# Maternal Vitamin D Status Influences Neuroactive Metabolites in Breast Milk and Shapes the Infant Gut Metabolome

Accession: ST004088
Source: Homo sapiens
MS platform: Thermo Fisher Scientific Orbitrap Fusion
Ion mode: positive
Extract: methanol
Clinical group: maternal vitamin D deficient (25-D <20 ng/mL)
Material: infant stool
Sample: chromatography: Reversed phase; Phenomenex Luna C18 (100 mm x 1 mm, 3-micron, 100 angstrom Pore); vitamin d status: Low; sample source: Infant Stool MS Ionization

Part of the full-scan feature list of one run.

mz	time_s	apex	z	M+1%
372.3037	4	1.8e4	-	-
372.3014	6	1.7e4	-	-
372.3037	9	2.3e4	-	-
371.3007	12	9.4e4	-	-
371.2918	14	2.1e4	-	-
371.3007	20	8.1e4	-	-
372.3040	27	1.9e4	-	-
171.1016	30	2.1e4	-	-
371.3662	32	1.5e4	-	-
371.3033	43	4.3e4	-	-
371.3008	45	9.2e4	-	-
372.3040	49	2.0e4	-	-
371.3288	52	8.1e4	-	-
371.2649	54	1.7e4	-	-
371.3006	55	8.0e4	1	21
371.3659	60	1.9e4	-	-
372.3037	61	1.8e4	-	-
139.9879	65	1.0e5	-	-
156.9907	65	2.6e4	-	-
174.9567	65	1.5e4	-	-
163.9650	65	2.3e4	-	-
116.9719	66	7.7e4	-	-
117.9596	66	5.0e4	-	-
112.0180	66	1.4e4	-	-
371.3007	66	7.8e4	1	23
186.9810	66	7.0e4	-	-
161.9696	66	6.1e4	-	-
118.9674	66	3.2e4	-	-
111.0203	66	2.9e4	-	-
141.9833	67	4.4e4	-	-
143.9590	67	4.2e4	-	-
140.9957	67	3.4e4	-	-
133.9747	67	2.1e4	-	-
100.5101	67	2.7e4	-	-
371.2628	67	1.8e4	-	-
145.9544	67	1.6e4	-	-
371.3651	70	1.8e4	-	-
371.3008	72	7.9e4	-	-
371.3490	74	1.5e4	-	-
372.3041	75	1.5e4	-	-
187.9866	78	2.4e4	-	-
371.3431	79	1.5e4	-	-
211.0026	79	3.1e4	-	-
195.0251	80	1.6e4	-	-
169.9761	80	2.4e4	-	-
148.0274	81	1.9e4	-	-
125.9834	82	5.1e4	-	-
230.8898	82	3.4e4	-	-
226.0386	82	2.2e4	-	-
128.0163	82	1.9e4	-	-
174.0247	82	6.1e4	-	-
255.9391	82	3.4e4	-	-
112.9785	82	3.4e4	-	-
243.9594	82	2.8e4	-	-
334.9936	82	2.8e4	-	-
172.9951	82	2.7e4	-	-
131.4810	82	2.7e4	-	-
189.0070	82	2.3e4	-	-
125.9764	82	1.9e4	-	-
361.9354	82	1.9e4	-	-
241.6614	82	1.7e4	-	-
399.4113	82	1.7e4	-	-
173.9710	82	1.7e4	-	-
138.0274	82	1.5e4	-	-
338.1637	83	9.3e4	1	18
271.9164	83	8.8e4	-	-
107.0009	83	5.5e4	-	-
238.1726	83	5.4e4	2	40
273.9546	83	4.2e4	-	-
248.9004	83	3.8e4	-	-
101.9843	83	3.6e4	-	-
280.9931	83	3.4e4	-	-
126.9833	83	3.1e4	-	-
157.1699	83	3.0e4	-	-
123.0139	83	2.7e4	-	-
210.0611	83	2.6e4	-	-
185.0234	83	2.5e4	-	-
398.4123	83	2.4e4	-	-
152.0323	83	1.9e4	-	-
140.0019	83	1.9e4	-	-
296.9567	83	1.8e4	-	-
231.1394	83	1.8e4	-	-
370.4250	83	1.8e4	-	-
315.1477	83	1.7e4	-	-
143.0485	83	1.6e4	-	-
122.4758	83	1.5e4	-	-
455.2675	83	1.1e5	-	-
101.0252	83	1.0e5	-	-
118.0350	83	8.5e4	1	13
141.0509	83	8.1e4	-	-
439.2899	83	7.7e4	1	30
414.3898	83	7.6e4	2	32
157.0150	83	5.0e4	-	-
442.8776	83	4.7e4	-	-
162.0074	83	4.6e4	-	-
154.4970	83	4.4e4	-	-
133.9837	83	3.8e4	-	-
415.3888	83	3.2e4	-	-
161.0295	83	3.1e4	-	-
219.9844	83	3.1e4	-	-
472.3787	83	2.4e4	-	-
276.9179	83	2.2e4	-	-
254.9363	83	2.1e4	-	-
182.1101	83	2.0e4	-	-
283.9390	83	1.8e4	-	-
220.9435	83	1.7e4	-	-
147.0306	83	1.7e4	-	-
142.0349	83	1.7e4	-	-
203.0227	83	1.6e4	-	-
288.9189	83	1.5e4	-	-
445.8249	83	1.5e4	-	-
536.3583	83	1.4e4	-	-
240.9673	84	1.2e5	-	-
142.9890	84	6.7e4	-	-
147.9897	84	5.6e4	-	-
177.0070	84	5.4e4	-	-
145.4917	84	4.2e4	-	-
176.9706	84	3.8e4	-	-
106.9633	84	3.6e4	-	-
236.9210	84	3.5e4	-	-
320.9229	84	3.3e4	-	-
169.0458	84	3.2e4	-	-
406.9018	84	3.2e4	2	83
487.3568	84	2.6e4	-	-
202.9706	84	2.5e4	-	-
300.4096	84	2.4e4	-	-
201.9738	84	2.1e4	-	-
253.9284	84	2.0e4	-	-
247.8926	84	1.8e4	-	-
133.9762	84	1.8e4	-	-
429.8474	84	1.7e4	-	-
202.4818	84	1.7e4	-	-
175.9846	84	1.6e4	-	-
303.9375	84	1.6e4	-	-
305.9442	84	1.5e4	-	-
442.8912	84	1.5e4	-	-
311.9263	84	1.4e4	-	-
152.0386	84	1.2e5	-	-
265.0155	84	1.1e5	1	25
328.8977	84	9.9e4	-	-
151.0088	84	9.7e4	1	13
198.9400	84	8.8e4	-	-
357.3998	84	7.4e4	2	26
322.1861	84	5.2e4	-	-
422.3784	84	5.2e4	-	-
304.9454	84	4.0e4	2	40
114.9877	84	3.9e4	-	-
474.8327	84	3.8e4	-	-
471.3797	84	3.7e4	-	-
299.9338	84	3.7e4	-	-
284.4321	84	3.1e4	-	-
297.1371	84	2.8e4	-	-
330.9307	84	2.7e4	-	-
350.4098	84	2.4e4	-	-
463.8915	84	2.4e4	2	77
463.3908	84	2.2e4	-	-
263.9333	84	2.0e4	-	-
190.9739	84	2.0e4	-	-
284.9253	84	1.9e4	-	-
145.9929	84	1.8e4	-	-
330.8952	84	1.7e4	-	-
144.0000	84	1.5e4	-	-
385.9017	85	9.0e4	-	-
458.8553	85	8.3e4	1	20
353.9468	85	5.6e4	1	27
250.9386	85	5.0e4	-	-
259.9369	85	4.6e4	-	-
292.4209	85	4.1e4	-	-
220.9811	85	4.0e4	-	-
479.3683	85	3.9e4	2	43
362.8859	85	3.6e4	-	-
260.9231	85	3.4e4	-	-
456.2708	85	3.1e4	-	-
218.9104	85	2.8e4	-	-
198.9627	85	2.6e4	-	-
279.9106	85	2.6e4	-	-
430.3665	85	1.8e4	-	-
398.9053	85	1.7e4	-	-
146.0298	85	1.2e5	-	-
234.9611	85	9.8e4	1	16
371.3288	85	8.0e4	-	-
200.9730	85	7.2e4	-	-
349.4111	85	7.1e4	2	45
406.4010	85	5.9e4	-	-
312.9341	85	5.8e4	-	-
171.0057	85	3.6e4	-	-
341.4222	85	3.1e4	2	55
115.0115	85	2.6e4	-	-
572.8353	85	2.0e4	-	-
271.9389	85	1.9e4	-	-
217.9541	85	1.8e4	-	-
358.3983	85	1.6e4	-	-
210.4707	85	1.6e4	-	-
158.9278	85	1.6e4	-	-
106.0042	86	4.7e4	-	-
365.3885	86	3.1e4	-	-
377.9130	86	3.0e4	-	-
154.0362	86	2.1e4	-	-
434.9027	86	1.9e4	-	-
333.0773	86	1.8e4	-	-
